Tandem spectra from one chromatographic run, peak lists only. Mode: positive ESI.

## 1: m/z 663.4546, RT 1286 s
57.071; 4
70.976; 3
161.999; 3
197.230; 3
420.813; 3
439.204; 20
495.265; 100
551.328; 70
607.392; 69
638.048; 4
663.453; 73

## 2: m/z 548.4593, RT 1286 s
57.071; 4
71.086; 5
85.102; 4
107.050; 64
110.879; 2
149.060; 100
163.112; 16
167.070; 46
205.122; 9
219.175; 4
395.294; 61
396.300; 2
419.352; 55
475.415; 24
548.455; 3

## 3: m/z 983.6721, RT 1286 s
106.097; 4
131.872; 6
330.994; 10
349.003; 8
363.022; 27
433.989; 5
443.010; 6
443.260; 6
457.306; 5
641.320; 6
759.752; 5
829.656; 6
983.664; 100

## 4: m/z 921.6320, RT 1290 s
70.983; 2
98.975; 2
131.918; 2
148.807; 3
197.148; 4
209.018; 6
237.081; 3
270.974; 8
282.195; 3
288.985; 17
368.714; 3
443.967; 3
445.998; 3
457.304; 6
463.679; 3
495.979; 3
549.357; 3
638.674; 3
639.107; 4
643.335; 100
921.630; 40

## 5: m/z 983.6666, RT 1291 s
95.982; 5
118.903; 5
129.023; 5
186.185; 5
197.180; 7
249.309; 5
330.995; 10
341.900; 5
363.022; 14
481.811; 6
829.662; 7
928.361; 6
983.669; 100

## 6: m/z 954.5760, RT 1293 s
71.086; 5
131.887; 3
302.912; 4
303.920; 26
319.918; 6
320.922; 48
321.929; 13
333.930; 8
335.910; 11
338.933; 12
339.941; 4
403.003; 4
417.016; 5
443.288; 3
600.228; 29
604.826; 4
618.239; 18
622.828; 9
638.299; 3
638.721; 4
723.794; 3
954.579; 100

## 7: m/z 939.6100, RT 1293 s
65.892; 1
66.968; 1
70.951; 2
131.956; 2
196.937; 2
304.950; 16
313.931; 2
322.960; 14
363.707; 2
638.271; 2
791.741; 2
939.613; 100

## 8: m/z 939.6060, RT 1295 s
69.001; 1
71.000; 1
177.045; 1
286.940; 4
304.950; 19
322.960; 14
325.735; 1
325.911; 1
326.187; 1
382.789; 1
443.437; 2
486.948; 1
585.359; 1
670.622; 1
712.698; 2
729.442; 1
883.574; 2
939.612; 100

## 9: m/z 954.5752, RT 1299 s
197.039; 4
197.057; 5
302.910; 6
303.920; 24
319.923; 5
320.922; 61
321.929; 13
333.930; 9
335.909; 13
337.927; 6
338.933; 16
339.940; 6
417.015; 7
443.413; 4
600.225; 31
604.813; 7
618.242; 17
622.827; 8
628.248; 5
638.625; 5
712.307; 6
954.578; 100

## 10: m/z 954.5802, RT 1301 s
70.886; 4
71.086; 5
303.920; 28
319.921; 5
320.922; 53
321.930; 15
325.288; 4
325.721; 4
325.876; 4
333.932; 5
335.909; 13
338.933; 9
339.942; 5
403.002; 5
417.019; 5
600.228; 22
604.818; 6
618.241; 17
622.823; 5
628.238; 10
638.528; 4
954.579; 100

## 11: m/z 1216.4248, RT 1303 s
96.886; 5
110.912; 6
110.921; 8
160.115; 7
225.069; 5
227.213; 6
491.766; 7
519.763; 100
523.758; 8
537.778; 8
553.764; 8
564.761; 28
582.771; 13
872.030; 7
997.989; 11
1013.131; 8
1126.438; 11
1216.430; 83

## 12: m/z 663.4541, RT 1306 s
70.930; 6
79.949; 6
108.857; 6
196.909; 6
197.048; 8
210.121; 5
325.781; 6
439.203; 21
443.021; 7
443.681; 8
443.887; 6
495.266; 100
551.327; 54
607.393; 59
663.456; 60

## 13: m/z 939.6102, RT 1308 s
248.925; 1
266.934; 2
286.939; 3
304.950; 19
322.961; 15
613.282; 1
803.618; 1
883.584; 2
939.612; 100

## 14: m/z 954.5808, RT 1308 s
71.086; 11
233.772; 4
302.912; 7
303.919; 29
320.922; 53
321.930; 13
335.909; 14
337.926; 6
338.933; 14
551.301; 4
600.229; 31
604.816; 12
618.239; 24
622.825; 14
628.241; 11
628.748; 5
634.064; 5
638.538; 5
638.949; 6
639.823; 4
712.835; 6
954.580; 100

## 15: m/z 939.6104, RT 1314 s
248.924; 1
266.934; 2
286.939; 2
304.950; 19
322.960; 15
613.277; 1
712.861; 1
883.584; 1
939.612; 100

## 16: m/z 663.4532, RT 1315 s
250.032; 6
325.401; 6
393.053; 6
439.203; 22
443.101; 7
443.324; 9
495.266; 100
543.227; 6
551.328; 68
607.390; 66
663.453; 62

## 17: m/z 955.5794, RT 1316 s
70.928; 3
70.932; 4
71.051; 4
71.086; 7
85.102; 7
197.074; 5
286.817; 4
303.920; 18
320.922; 32
321.927; 7
335.909; 7
338.933; 7
339.937; 4
507.796; 4
600.228; 6
601.229; 9
604.819; 6
621.813; 4
622.824; 8
680.281; 4
712.365; 5
955.583; 100

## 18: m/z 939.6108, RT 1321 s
85.957; 1
110.875; 1
248.924; 1
266.935; 2
286.938; 3
304.950; 20
322.960; 14
325.306; 1
325.881; 1
382.954; 1
573.413; 1
604.274; 1
613.277; 1
637.358; 1
638.145; 1
639.296; 1
711.864; 1
712.914; 1
883.588; 1
939.612; 100

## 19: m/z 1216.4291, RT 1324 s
110.903; 8
113.009; 7
131.989; 8
197.063; 7
369.831; 9
472.118; 7
491.051; 7
492.777; 8
493.788; 7
519.766; 100
523.760; 12
537.776; 15
564.761; 27
814.077; 8
997.589; 13
1216.424; 76

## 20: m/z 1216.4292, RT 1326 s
196.984; 5
201.949; 6
441.530; 6
442.536; 6
477.744; 6
519.764; 100
523.759; 16
537.775; 15
564.758; 30
582.771; 9
711.827; 7
1180.179; 7
1216.429; 94

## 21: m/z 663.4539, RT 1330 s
57.071; 3
70.935; 5
110.845; 3
110.875; 4
116.900; 4
131.842; 4
131.959; 6
135.181; 4
211.045; 3
284.914; 3
390.689; 4
439.204; 29
443.152; 5
495.265; 100
551.329; 73
607.391; 74
663.455; 54

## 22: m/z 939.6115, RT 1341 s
70.941; 1
96.030; 1
131.825; 1
131.899; 2
131.908; 1
131.935; 1
131.972; 1
266.934; 1
286.942; 3
304.950; 20
322.960; 12
326.054; 1
442.974; 1
443.426; 1
482.653; 1
493.803; 1
613.770; 2
712.823; 2
939.613; 100

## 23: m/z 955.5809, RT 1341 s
85.102; 5
90.867; 5
110.877; 4
131.962; 5
196.967; 5
197.095; 6
303.919; 15
320.922; 43
321.926; 11
338.932; 12
339.938; 6
600.232; 9
601.231; 7
604.814; 5
619.248; 8
622.825; 5
640.565; 5
945.637; 6
955.581; 100

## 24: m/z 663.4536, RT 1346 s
103.929; 3
110.984; 3
124.129; 3
131.945; 3
197.118; 4
197.826; 4
257.974; 3
325.884; 4
326.021; 4
439.203; 23
469.298; 3
495.265; 100
551.329; 70
564.786; 3
607.391; 56
638.488; 4
663.453; 63

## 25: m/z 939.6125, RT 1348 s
92.886; 2
196.977; 2
249.310; 2
283.156; 2
286.941; 3
304.950; 15
322.960; 15
324.403; 2
326.038; 2
443.434; 2
444.111; 2
528.891; 2
613.273; 2
712.874; 2
847.031; 2
883.579; 2
939.614; 100

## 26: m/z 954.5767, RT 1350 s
69.911; 5
70.889; 4
71.086; 9
163.870; 5
178.874; 5
214.176; 6
238.299; 5
303.920; 21
315.320; 6
320.922; 56
321.930; 12
335.909; 14
338.933; 9
600.225; 17
618.240; 14
622.827; 6
628.246; 6
711.195; 7
712.372; 10
745.265; 6
831.738; 6
954.580; 100

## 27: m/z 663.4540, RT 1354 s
55.073; 2
57.071; 4
100.112; 4
132.013; 3
160.085; 3
185.034; 3
196.921; 3
197.125; 3
197.194; 3
439.202; 24
495.265; 100
551.328; 67
607.392; 64
637.822; 3
638.221; 3
663.453; 63

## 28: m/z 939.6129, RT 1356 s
88.991; 2
234.979; 2
304.950; 14
322.962; 12
326.669; 2
364.899; 2
498.412; 2
639.283; 3
661.891; 2
712.940; 3
730.230; 3
939.612; 100

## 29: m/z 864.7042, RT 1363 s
98.984; 14
155.010; 2
173.021; 39
247.058; 100
443.305; 2

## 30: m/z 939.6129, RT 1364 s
70.901; 3
70.938; 3
131.981; 3
196.965; 3
197.062; 3
304.951; 16
322.961; 13
443.009; 3
443.923; 3
487.743; 3
639.064; 3
712.225; 4
817.616; 3
939.613; 100

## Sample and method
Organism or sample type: Natronolimnobius baerhuensis
Instrument: Q Exactive
Study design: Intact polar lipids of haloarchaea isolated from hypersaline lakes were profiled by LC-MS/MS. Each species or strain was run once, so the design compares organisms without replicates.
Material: archaeal cells, intact polar lipids
Strain: JCM 12253
Data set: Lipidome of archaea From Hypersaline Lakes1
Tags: hypersaline lakes, lipids, archaea, sulfur-respiring haloarchaea
Accession: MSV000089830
